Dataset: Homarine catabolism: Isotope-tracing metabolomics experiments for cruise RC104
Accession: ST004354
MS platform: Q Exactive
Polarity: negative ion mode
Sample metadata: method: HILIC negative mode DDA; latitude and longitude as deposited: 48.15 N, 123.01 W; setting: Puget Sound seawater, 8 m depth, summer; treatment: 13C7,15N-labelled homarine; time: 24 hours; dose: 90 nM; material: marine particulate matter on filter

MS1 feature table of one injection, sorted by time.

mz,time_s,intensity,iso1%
111.055,896,1.2e5,-
103.998,897,7.2e5,-
88.987,898,6.5e5,-
96.713,899,2.2e5,-
96.977,900,1.9e5,-
191.019,908,1.3e5,-
145.051,918,1.3e5,-
61.987,923,9.3e5,-
61.987,929,1.0e6,-
214.081,945,1.3e5,-
61.987,950,1.1e6,-
61.001,950,1.2e5,-
74.993,953,1.3e5,-
61.987,962,1.0e6,-
61.987,969,1.0e6,-
61.000,975,1.1e5,-
61.987,977,1.1e6,-
74.993,979,1.2e5,-
213.074,983,2.3e5,-
214.081,984,1.4e5,-
61.987,995,1.1e6,-
145.051,1003,1.5e5,-
214.080,1005,1.3e5,-
61.001,1007,1.2e5,-
61.000,1013,1.3e5,-
61.987,1018,1.1e6,-
61.987,1022,9.9e5,-
116.927,1023,2.6e5,-
214.081,1030,1.3e5,-
61.987,1031,1.0e6,-
61.987,1046,1.0e6,-
156.942,1046,4.5e5,-
214.081,1046,1.3e5,-
131.035,1050,1.1e5,-
96.959,1057,2.1e6,-
61.987,1057,1.2e6,-
118.941,1057,4.4e5,-
122.966,1057,2.7e5,-
162.959,1057,2.5e5,-
158.934,1057,1.5e5,-
166.956,1057,1.4e5,-
188.939,1057,1.3e5,-
228.931,1057,1.2e5,-
94.992,1061,5.1e5,-
61.000,1064,1.3e5,-
214.081,1065,1.3e5,-
61.987,1077,9.6e5,-
61.001,1086,1.3e5,-
61.987,1089,9.2e5,-
74.993,1089,1.3e5,-
62.996,1090,1.6e6,-
214.081,1091,1.4e5,-
214.080,1102,1.3e5,15
61.000,1110,1.3e5,-
214.081,1111,1.2e5,-
145.051,1114,2.3e5,-
122.035,1114,1.8e5,-
131.035,1114,1.3e5,-
61.001,1114,1.1e5,-
214.081,1118,1.3e5,-
61.987,1119,1.0e6,-
61.987,1124,9.1e5,1
61.995,1132,1.7e6,-
62.996,1132,1.6e6,-
61.987,1132,9.9e5,-
121.051,1145,1.2e5,-
131.035,1145,1.2e5,-
92.024,1148,2.3e5,-
74.993,1148,1.1e5,-
61.995,1151,1.5e6,-
62.996,1153,1.6e6,-
61.987,1153,9.5e5,-
61.001,1153,1.3e5,-
61.001,1155,1.1e5,-
214.081,1158,1.3e5,-
145.051,1162,1.6e5,-
214.081,1163,1.2e5,-
214.081,1175,1.2e5,-
61.987,1176,8.4e5,-
145.051,1179,2.1e5,-
92.024,1179,1.9e5,-
61.001,1179,1.3e5,-
61.987,1181,8.4e5,-
61.001,1182,1.3e5,-
214.081,1188,1.2e5,-
61.987,1194,8.4e5,-
96.959,1197,5.5e5,-
61.001,1201,1.3e5,-
61.987,1207,8.7e5,-
91.029,1207,4.0e5,-
145.051,1207,2.1e5,-
131.035,1207,1.2e5,-
62.996,1209,1.6e6,-
61.995,1210,1.7e6,-
214.081,1210,1.3e5,-
61.000,1214,1.3e5,-
214.080,1226,1.1e5,-
118.040,1228,1.2e5,-
214.081,1231,1.3e5,-
131.035,1231,1.2e5,-
81.045,1232,2.1e5,-
61.987,1236,8.4e5,-
61.001,1236,1.3e5,-
214.081,1241,1.3e5,-
61.000,1247,1.4e5,-
61.001,1251,1.5e5,-
214.081,1267,1.4e5,12
61.987,1271,7.8e5,-
61.001,1273,1.4e5,-
214.080,1273,1.2e5,-
62.996,1278,1.6e6,-
61.987,1278,7.9e5,-
131.035,1280,1.5e5,-
214.081,1282,1.2e5,-
61.987,1285,7.6e5,-
214.081,1296,1.3e5,-
123.055,1300,1.6e5,-
131.035,1300,1.4e5,-
61.001,1300,1.3e5,-
61.987,1305,7.9e5,-
62.996,1313,1.6e6,-
94.979,1314,8.3e5,-
107.024,1315,1.6e5,-
61.001,1330,1.5e5,-
214.081,1330,1.2e5,-
214.081,1337,1.3e5,-
131.035,1342,1.9e5,-
214.081,1346,1.2e5,-
61.001,1348,1.3e5,-
82.029,1355,3.1e5,-
159.067,1355,1.3e5,-
214.081,1356,1.2e5,-
61.987,1369,7.5e5,-
94.992,1377,1.3e6,-
168.960,1381,1.1e5,-
61.987,1385,9.2e5,-
61.115,1388,1.3e5,-
214.081,1388,1.2e5,-
74.992,1389,1.6e5,-
256.890,1389,1.2e5,-
61.987,1390,7.6e5,-
164.938,1390,1.1e5,-
90.970,1400,2.1e6,-
97.039,1400,3.5e5,-
107.024,1406,7.3e5,-
61.987,1406,8.0e5,-
94.979,1409,7.8e5,-
61.115,1411,1.6e5,-
131.035,1412,3.1e5,-
120.971,1413,1.7e5,-
107.024,1416,1.0e6,-
131.035,1420,3.4e5,-
107.024,1420,1.1e6,-
61.001,1424,2.2e5,-
61.987,1426,8.0e5,-
131.035,1427,3.5e5,-
176.046,1427,1.8e5,-
162.030,1428,1.4e5,-
74.023,1429,7.0e5,-
100.003,1429,3.3e5,-
344.877,1433,1.1e5,-
61.115,1437,1.2e5,-
61.000,1438,3.0e5,-
131.035,1440,3.3e5,-
149.035,1440,1.9e5,-
97.039,1443,1.0e6,-
61.001,1443,3.1e5,-
153.030,1443,2.5e5,-
135.019,1446,3.5e5,-
61.115,1446,2.2e5,-
61.001,1449,4.1e5,-
65.997,1452,1.2e6,-
176.046,1452,2.3e5,-
100.998,1453,4.2e5,-
135.019,1453,3.9e5,-
162.030,1453,2.0e5,-
169.061,1453,1.2e5,-
97.039,1454,1.4e6,4
123.019,1454,7.0e5,-
160.051,1454,3.3e5,-
71.012,1454,1.5e5,-
61.115,1454,3.9e5,-
61.017,1454,1.3e5,-
65.997,1456,1.7e6,-
123.019,1456,7.8e5,7
112.003,1456,3.6e5,-
176.057,1456,1.3e5,-
171.040,1456,1.2e5,-
61.001,1457,4.7e5,-
131.035,1458,4.2e5,-
118.003,1458,1.3e5,-
163.050,1459,1.1e5,-
106.015,1462,1.6e5,-
311.891,1462,1.6e5,-
114.030,1462,1.1e5,-
450.841,1463,1.8e5,-
61.036,1463,1.2e5,-
61.115,1464,4.6e5,-
61.001,1465,4.9e5,-
315.401,1465,1.2e5,-
146.979,1466,1.7e5,-
135.019,1467,3.8e5,-
203.986,1467,1.1e5,-
65.013,1468,2.8e6,-
100.998,1468,4.1e5,-
126.018,1468,2.8e5,-
121.003,1468,1.4e5,-
146.071,1468,1.4e5,-
106.016,1468,1.3e5,-
394.851,1468,1.2e5,-
131.045,1468,1.1e5,-
80.011,1469,1.2e6,-
291.895,1469,2.7e5,-
162.972,1469,1.8e5,-
216.089,1469,1.1e5,-
434.843,1470,1.2e5,-
283.911,1471,3.4e5,-
213.074,1471,1.8e5,-
153.041,1471,1.4e5,-
120.971,1471,1.3e5,-
93.020,1471,1.3e5,-
77.013,1471,1.1e5,-
362.891,1472,3.3e5,-
162.030,1472,1.9e5,-
71.013,1472,1.7e5,-
174.066,1472,1.3e5,-
140.034,1472,1.2e5,-
123.019,1473,7.8e5,-
61.001,1473,4.8e5,-
135.019,1473,4.7e5,-
176.046,1473,2.9e5,-
106.016,1473,1.5e5,-
162.946,1473,1.5e5,-
135.067,1473,1.4e5,-
118.003,1473,1.1e5,-
122.043,1473,1.1e5,-
348.387,1474,8.0e5,-
473.859,1474,2.6e5,-
228.957,1474,2.1e5,-
342.390,1474,1.5e5,-
99.055,1474,1.2e5,-
135.038,1474,1.1e5,-
612.796,1475,4.8e6,10
184.967,1475,3.1e6,3
356.904,1475,1.1e6,-
206.949,1475,8.8e5,-
312.914,1475,8.2e5,-
632.793,1475,6.5e5,-
738.757,1475,5.2e5,-
507.835,1475,3.2e5,-
250.940,1475,2.9e5,-
343.896,1475,2.6e5,-
579.824,1475,2.4e5,-
758.753,1475,2.3e5,-
707.770,1475,1.9e5,-
61.036,1475,1.3e5,-
813.734,1475,1.3e5,-
261.918,1475,1.1e5,-
400.868,1476,2.5e7,4
334.896,1476,1.9e7,4
144.974,1476,1.1e7,-
347.886,1476,1.0e7,5
367.882,1476,8.4e6,-
440.860,1476,5.9e6,5
140.977,1476,1.2e6,-
295.907,1476,7.6e5,-
431.868,1476,5.0e5,-
654.788,1476,4.9e5,-
277.925,1476,4.5e5,-
568.832,1476,4.0e5,-
683.440,1476,2.8e5,-
789.403,1476,2.2e5,-
480.853,1476,2.1e5,-
643.797,1476,1.9e5,-
546.850,1476,1.8e5,-
696.779,1476,1.6e5,-
686.777,1476,1.5e5,-
767.413,1476,1.3e5,-
161.975,1476,1.2e5,-
363.886,1476,1.1e5,-
824.725,1477,2.4e6,11
559.814,1477,1.2e6,-
771.743,1477,4.5e5,-
621.815,1477,3.2e5,-
269.928,1477,2.6e5,-
844.721,1477,1.9e5,-
508.836,1477,1.8e5,-
560.316,1477,1.6e5,-
780.762,1477,1.4e5,-
716.788,1477,1.4e5,-
580.312,1477,1.3e5,68
641.823,1477,1.1e5,-
368.384,1478,6.6e5,-
526.828,1478,4.6e5,-
537.832,1478,3.3e5,-
495.841,1478,2.8e5,-
632.806,1478,1.7e5,-
666.281,1478,1.6e5,-
877.707,1478,1.5e5,-
454.352,1478,1.3e5,-
269.958,1478,1.2e5,-
315.401,1478,1.2e5,-
633.294,1478,1.1e5,-
760.751,1478,1.1e5,-
449.861,1478,1.1e5,-
546.825,1478,2.1e6,8
718.761,1478,1.5e6,-
685.774,1478,5.9e5,-
402.883,1478,3.0e5,-
557.841,1478,1.6e5,-
61.115,1478,1.2e5,-
129.975,1478,1.2e5,-
401.369,1479,7.6e5,-
579.810,1479,6.8e5,-
349.883,1479,3.2e5,-
791.739,1479,3.1e5,-
719.263,1479,2.0e5,-
205.965,1479,2.0e5,-
137.954,1479,1.8e5,-
253.927,1479,1.7e5,-
694.806,1479,1.6e5,-
322.393,1479,1.3e5,-
123.019,1480,6.9e5,-
590.814,1480,5.2e5,-
296.908,1480,4.6e5,30
368.884,1480,4.1e5,-
601.805,1480,3.0e5,-
155.964,1480,2.8e5,-
802.743,1480,2.8e5,-
145.978,1480,2.5e5,-
749.762,1480,2.0e5,-
674.797,1480,2.0e5,-
686.276,1480,1.6e5,-
389.877,1481,8.7e5,-
453.850,1481,8.7e5,-
336.895,1481,4.0e5,-
296.919,1481,3.9e5,-
462.868,1481,3.7e5,-
165.972,1481,3.4e5,-
526.841,1481,3.2e5,-
515.850,1481,2.4e5,-
484.850,1482,2.5e6,7
378.886,1482,9.3e5,-
440.886,1482,8.1e5,-
652.789,1482,4.5e5,-
652.815,1482,1.8e5,-
81.990,1482,1.7e5,-
736.798,1482,1.5e5,-
705.795,1482,1.2e5,-
792.241,1482,1.1e5,-
314.900,1483,1.2e6,-
613.298,1483,3.2e5,-
344.877,1483,2.3e5,-
145.982,1483,2.0e5,-
183.983,1483,1.6e5,-
420.877,1483,1.6e5,-
211.952,1483,1.5e5,-
375.375,1483,1.4e5,-
754.082,1483,1.4e5,-
381.879,1483,1.3e5,-
506.832,1484,4.8e6,-
230.936,1484,5.3e5,-
336.901,1484,4.2e5,-
293.920,1484,2.0e5,-
610.823,1484,1.9e5,-
663.806,1484,1.6e5,-
665.779,1485,9.4e5,-
295.405,1485,3.5e5,-
719.764,1485,2.2e5,-
468.855,1485,1.8e5,-
270.929,1485,1.6e5,-
420.864,1485,2.0e5,-
65.997,1488,1.8e6,-
75.007,1488,1.7e6,-
69.008,1488,1.5e6,-
123.019,1488,9.1e5,-
94.029,1488,5.8e5,-
176.046,1488,2.9e5,-
162.030,1488,2.3e5,-
739.259,1488,1.3e5,-
732.092,1489,1.5e5,-
61.115,1490,4.2e5,-
162.030,1491,3.0e5,-
61.001,1492,4.8e5,-
123.019,1493,8.7e5,-
61.017,1495,1.2e5,-
